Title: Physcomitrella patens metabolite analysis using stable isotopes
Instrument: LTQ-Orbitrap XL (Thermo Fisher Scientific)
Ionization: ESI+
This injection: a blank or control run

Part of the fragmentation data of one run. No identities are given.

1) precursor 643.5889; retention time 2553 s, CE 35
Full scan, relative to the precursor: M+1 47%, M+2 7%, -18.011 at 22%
193.2484 <0.12> 335.1735 <0.16> 371.7491 <0.11> 469.3070 <0.13>
530.2480 <0.12> 531.4120 <1.00> 559.1406 <0.21> 576.3696 <0.16>
583.1686 <0.12> 602.0340 <0.14> 616.4858 <0.19> 621.5974 <0.26>
624.1425 <0.24> 625.2491 <0.69>

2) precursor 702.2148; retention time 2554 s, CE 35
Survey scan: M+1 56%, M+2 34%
223.1950 <0.13> 267.0116 <0.20> 281.0478 <0.22> 296.9674 <0.11>
341.1120 <0.28> 355.0355 <0.30> 370.9347 <0.35> 429.0596 <1.00>
444.9405 <0.92> 589.5272 <0.19> 666.1508 <0.28> 666.7932 <0.28>
683.3465 <0.12> 684.1346 <0.11>

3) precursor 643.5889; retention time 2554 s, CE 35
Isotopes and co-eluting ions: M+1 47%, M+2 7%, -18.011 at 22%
254.0045 <0.72> 321.1829 <0.49> 356.7368 <0.60> 370.3884 <0.53>
372.8602 <0.59> 446.9559 <0.86> 472.0582 <0.31> 532.4889 <0.57>
595.4751 <0.70> 602.6210 <0.35> 608.2660 <0.38> 609.2810 <0.39>
626.7308 <0.70> 627.5454 <1.00>

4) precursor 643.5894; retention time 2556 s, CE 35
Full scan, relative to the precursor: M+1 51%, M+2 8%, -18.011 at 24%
371.1070 <0.28> 392.0198 <0.42> 446.2761 <0.30> 481.3758 <0.52>
509.3446 <0.24> 518.0243 <0.21> 531.2337 <1.00> 531.8779 <0.58>
567.4299 <0.19> 596.9725 <0.39> 607.1744 <0.21> 611.3979 <0.27>
625.3997 <0.83> 626.2735 <0.22>

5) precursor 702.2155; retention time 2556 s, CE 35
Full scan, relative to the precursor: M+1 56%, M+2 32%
223.1311 <0.13> 267.0999 <0.18> 280.9278 <0.13> 297.0639 <0.24>
341.1074 <0.38> 355.0357 <0.39> 370.9410 <0.32> 428.9683 <1.00>
444.9255 <0.62> 589.5384 <0.42> 665.9662 <0.20> 666.6920 <0.46>
683.4791 <0.11> 684.4207 <0.11>

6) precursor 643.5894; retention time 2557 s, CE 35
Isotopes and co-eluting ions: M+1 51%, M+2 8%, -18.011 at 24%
446.9097 <0.20> 450.4211 <0.15> 477.2281 <0.21> 499.3184 <0.22>
512.1666 <0.12> 532.3629 <0.16> 586.5114 <0.30> 595.1609 <0.17>
601.9986 <0.29> 603.0839 <0.18> 613.4572 <0.14> 626.1636 <1.00>
627.8417 <0.24> 639.0089 <0.13>

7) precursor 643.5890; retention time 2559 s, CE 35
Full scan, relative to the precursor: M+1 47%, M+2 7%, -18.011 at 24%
371.2574 <0.22> 429.9444 <0.30> 473.3920 <0.15> 503.8950 <0.17>
530.5327 <0.18> 531.4156 <1.00> 563.2944 <0.15> 564.9086 <0.33>
579.7244 <0.17> 607.7142 <0.47> 625.2217 <0.97> 625.9627 <0.68>
626.8140 <0.15> 627.5211 <0.27>

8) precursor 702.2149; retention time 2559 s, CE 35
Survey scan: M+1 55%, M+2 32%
207.2105 <0.14> 267.1203 <0.16> 281.1313 <0.14> 296.8487 <0.14>
341.0886 <0.50> 355.1643 <0.29> 370.8633 <0.39> 428.9597 <1.00>
444.8351 <0.67> 589.4839 <0.29> 650.3778 <0.11> 665.6669 <0.21>
666.6590 <0.90> 683.2205 <0.16>

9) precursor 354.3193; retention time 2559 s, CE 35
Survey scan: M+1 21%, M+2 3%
295.1376 <0.10> 313.1324 <1.00> 331.1646 <0.38>

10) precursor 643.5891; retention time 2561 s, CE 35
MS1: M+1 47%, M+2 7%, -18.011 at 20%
327.0348 <0.16> 370.8063 <0.18> 381.1705 <0.25> 383.2254 <0.24>
387.9348 <0.16> 441.3833 <0.14> 525.1882 <0.13> 528.0700 <0.14>
531.2629 <0.90> 569.2740 <0.38> 577.0126 <0.14> 596.9938 <0.54>
608.0859 <0.35> 625.1860 <1.00>

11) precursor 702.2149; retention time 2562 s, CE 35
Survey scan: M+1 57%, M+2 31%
267.1919 <0.17> 281.2591 <0.13> 296.9557 <0.12> 325.0726 <0.09>
341.1847 <0.34> 355.0337 <0.33> 371.0199 <0.48> 428.9370 <1.00>
444.8307 <0.52> 589.5057 <0.20> 665.2255 <0.09> 666.4007 <0.48>
683.1299 <0.09> 683.8458 <0.11>

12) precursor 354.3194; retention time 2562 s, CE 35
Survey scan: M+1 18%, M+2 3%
295.3361 <0.06> 313.1368 <1.00> 330.3116 <0.07> 331.0320 <0.41>

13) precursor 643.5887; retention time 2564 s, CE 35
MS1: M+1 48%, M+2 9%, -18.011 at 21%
358.2067 <0.09> 370.9253 <0.12> 427.1865 <0.12> 455.2606 <0.10>
503.2466 <0.08> 509.1298 <0.07> 529.5339 <0.17> 531.5679 <1.00>
555.3357 <0.08> 585.8878 <0.14> 602.0178 <0.15> 607.1276 <0.10>
622.7936 <0.09> 625.3224 <0.75>

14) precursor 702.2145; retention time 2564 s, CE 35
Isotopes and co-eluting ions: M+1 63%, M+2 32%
223.1275 <0.17> 267.1477 <0.23> 281.0164 <0.14> 296.3047 <0.13>
296.9972 <0.10> 341.1111 <0.36> 355.0737 <0.47> 370.9707 <0.49>
428.9107 <1.00> 444.9065 <0.64> 589.3806 <0.33> 666.5019 <0.53>
683.4072 <0.21> 684.4130 <0.09>

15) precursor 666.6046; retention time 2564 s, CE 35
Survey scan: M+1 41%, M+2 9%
409.6614 <0.23> 413.3523 <0.38> 501.6133 <0.22> 519.8287 <0.50>
525.1760 <0.35> 526.7711 <0.29> 568.3669 <0.32> 610.5607 <0.32>
619.9359 <0.42> 625.7322 <0.49> 630.3889 <1.00> 634.5289 <0.62>
648.5923 <0.66> 665.0010 <0.23>

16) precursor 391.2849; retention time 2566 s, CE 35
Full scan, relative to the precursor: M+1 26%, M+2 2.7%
149.0666 <1.00> 167.0318 <0.22> 259.2122 <0.03> 278.9752 <0.32>
369.7117 <0.05>

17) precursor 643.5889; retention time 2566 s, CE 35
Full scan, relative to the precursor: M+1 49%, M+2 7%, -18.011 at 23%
222.8764 <0.17> 267.1990 <0.14> 347.1545 <0.13> 389.3679 <0.15>
405.3580 <0.15> 445.9734 <0.17> 485.9208 <0.15> 531.5571 <0.69>
576.3050 <0.24> 585.1461 <0.13> 597.6198 <0.20> 599.2286 <0.31>
625.4016 <1.00> 633.9796 <0.13>

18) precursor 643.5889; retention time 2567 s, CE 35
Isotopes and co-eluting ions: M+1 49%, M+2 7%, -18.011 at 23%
355.3820 <0.25> 360.1169 <0.20> 389.3889 <0.25> 438.3535 <0.21>
439.2982 <0.27> 469.3148 <0.22> 504.2331 <0.21> 564.3962 <0.20>
575.6852 <0.28> 595.1913 <0.24> 598.8339 <0.36> 608.3295 <0.35>
626.6374 <1.00> 627.3488 <0.48>

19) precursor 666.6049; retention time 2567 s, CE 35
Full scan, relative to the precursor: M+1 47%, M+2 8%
307.1935 <0.28> 377.3552 <0.25> 385.2620 <0.30> 428.0789 <0.18>
442.4996 <0.34> 554.2108 <0.30> 579.1174 <0.19> 591.3751 <0.25>
593.9766 <0.34> 609.8018 <0.19> 610.7029 <0.22> 629.2949 <0.17>
631.1737 <0.48> 648.6650 <1.00>

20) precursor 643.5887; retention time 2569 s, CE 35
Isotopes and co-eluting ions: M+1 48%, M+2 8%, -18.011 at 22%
289.2566 <0.11> 370.9373 <0.12> 425.3263 <0.10> 429.9925 <0.10>
444.7852 <0.13> 458.7906 <0.11> 531.4243 <0.74> 545.3572 <0.22>
562.4796 <0.21> 598.4666 <0.10> 602.2491 <0.12> 608.3502 <0.10>
625.1977 <1.00> 625.9653 <0.29>

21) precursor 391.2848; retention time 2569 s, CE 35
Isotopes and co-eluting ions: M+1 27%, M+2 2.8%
149.0372 <1.00> 150.1338 <0.15> 167.0107 <0.21> 168.1518 <0.03>
195.2242 <0.04> 278.3398 <0.05> 279.0350 <0.32> 280.0811 <0.06>
351.1921 <0.02> 371.3784 <0.04>

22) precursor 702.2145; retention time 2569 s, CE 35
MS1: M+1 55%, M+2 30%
223.1587 <0.12> 267.1108 <0.12> 281.1650 <0.13> 341.0567 <0.19>
355.0183 <0.21> 371.0469 <0.26> 429.0455 <1.00> 444.9247 <0.69>
589.4194 <0.29> 666.2991 <0.35> 667.0114 <0.09> 683.0221 <0.16>
683.6364 <0.09> 684.3052 <0.16>

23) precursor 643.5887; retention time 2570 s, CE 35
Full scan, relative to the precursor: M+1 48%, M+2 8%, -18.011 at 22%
207.0788 <0.30> 282.1046 <0.22> 459.4888 <0.68> 526.6463 <0.24>
531.5034 <0.45> 548.4077 <0.28> 570.4411 <0.29> 579.8029 <0.87>
580.8882 <0.83> 598.0610 <0.43> 609.3990 <0.40> 621.8309 <0.76>
626.6809 <1.00> 627.5209 <0.27>

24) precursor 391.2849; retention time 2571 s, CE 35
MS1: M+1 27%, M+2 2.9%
149.0761 <1.00> 166.9481 <0.23> 278.8304 <0.33> 370.3940 <0.03>

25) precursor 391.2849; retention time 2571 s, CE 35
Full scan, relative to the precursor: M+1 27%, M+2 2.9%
149.0771 <1.00> 150.1569 <0.14> 167.0513 <0.22> 168.0701 <0.03>
195.2377 <0.03> 259.3226 <0.04> 278.3089 <0.03> 278.9870 <0.28>
280.0046 <0.10> 351.2031 <0.02> 371.1466 <0.07>

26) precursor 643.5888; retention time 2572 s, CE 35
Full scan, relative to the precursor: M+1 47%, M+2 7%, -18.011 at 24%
207.0846 <0.18> 351.1003 <0.27> 371.9897 <0.21> 394.1451 <0.28>
421.4799 <0.35> 427.3242 <0.29> 525.1962 <0.24> 530.4664 <0.18>
531.2330 <0.39> 532.2125 <0.32> 597.1556 <0.18> 601.9788 <0.31>
611.5738 <0.26> 625.0973 <1.00>

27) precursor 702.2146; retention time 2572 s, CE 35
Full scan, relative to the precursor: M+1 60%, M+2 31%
223.1949 <0.11> 267.0977 <0.17> 281.0372 <0.16> 296.9560 <0.12>
341.1519 <0.14> 355.1471 <0.35> 370.9610 <0.42> 429.0898 <1.00>
444.8801 <0.70> 589.3169 <0.25> 650.7007 <0.08> 666.0318 <0.35>
666.7514 <0.32> 683.7297 <0.09>

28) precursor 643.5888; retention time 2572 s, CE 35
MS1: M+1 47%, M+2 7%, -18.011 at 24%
357.3110 <0.45> 373.2955 <0.30> 417.6954 <0.34> 428.3392 <0.31>
453.4928 <0.34> 459.3680 <0.49> 479.7849 <0.51> 531.9402 <0.71>
541.1540 <0.33> 562.7678 <0.29> 581.6653 <0.30> 608.6962 <1.00>
609.7470 <0.52> 626.6754 <0.96>

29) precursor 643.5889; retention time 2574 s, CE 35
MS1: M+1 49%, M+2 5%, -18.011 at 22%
225.1903 <0.44> 343.1445 <0.67> 355.9981 <0.20> 370.8666 <0.25>
531.3749 <1.00> 537.6390 <0.27> 545.7352 <0.17> 570.3268 <0.58>
597.3205 <0.17> 601.6112 <0.21> 613.3085 <0.20> 624.8766 <0.89>
625.5621 <0.35> 626.5866 <0.48>

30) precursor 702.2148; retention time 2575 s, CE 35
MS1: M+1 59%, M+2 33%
206.9522 <0.09> 223.0365 <0.06> 267.1186 <0.12> 281.0789 <0.20>
296.9241 <0.12> 325.1066 <0.06> 341.1041 <0.37> 355.0336 <0.39>
371.0646 <0.50> 428.9413 <1.00> 444.8927 <0.71> 589.4714 <0.19>
665.7176 <0.06> 666.5848 <0.54>
